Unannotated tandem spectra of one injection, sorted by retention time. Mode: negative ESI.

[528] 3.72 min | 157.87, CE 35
57.97	77
59.97	5
68.99	3
86.99	6
102.99	39
112.98	3
114.99	5
130.98	100
157.87	85

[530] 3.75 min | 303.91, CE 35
91.88	3
101.95	10
102.92	5
102.99	16
114.99	6
130.98	100
145.94	24
158.98	84
159.84	7
189.93	10
203.93	4
247.92	8
259.92	5

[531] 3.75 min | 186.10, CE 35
57.97	6
59.01	7
61.99	56
66.01	4
82.95	2
102.92	3
112.98	3
125.10	13
139.87	8
140.87	11
142.94	3
155.87	2
156.06	34
157.06	3
157.88	4
159.01	11
185.84	2
186.10	100

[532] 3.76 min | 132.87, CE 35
132.87	100

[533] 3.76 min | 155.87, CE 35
57.97	94
155.87	100

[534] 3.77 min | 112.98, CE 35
68.99	100
112.98	6

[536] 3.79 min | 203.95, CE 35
57.97	4
59.01	40
72.99	10
78.92	5
87.92	12
102.92	41
103.92	11
103.93	5
104.93	5
115.97	98
116.96	17
118.92	63
131.96	5
159.96	100
160.95	14
166.83	4
203.82	5

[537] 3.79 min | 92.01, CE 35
51.86	23
60.37	25
60.60	25
61.84	28
63.37	25
65.01	37
66.00	100
66.44	25
69.01	28
69.32	27
73.57	24
81.22	29
81.94	28
87.68	61
87.68	66
91.88	27

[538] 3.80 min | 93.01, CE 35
54.16	14
54.84	12
59.75	12
61.92	11
61.93	13
62.12	16
66.00	100
67.38	13
69.03	13
69.34	12
69.41	13
70.46	16
72.44	12
81.06	18
82.68	14
87.69	31
87.69	27
87.73	13
92.97	23

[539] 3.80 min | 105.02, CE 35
59.01	100

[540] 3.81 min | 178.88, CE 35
57.97	69
84.99	6
114.93	60
135.91	11
178.81	20
178.88	100

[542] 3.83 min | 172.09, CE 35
117.00	2
131.06	2
145.00	6
156.06	56
157.06	6
172.09	100

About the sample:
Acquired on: Thermo Q Exactive Orbitrap
Run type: blank
Title: Metabolomic analysis of Axon Regeneration in Xenopus laevis Retina
Accession: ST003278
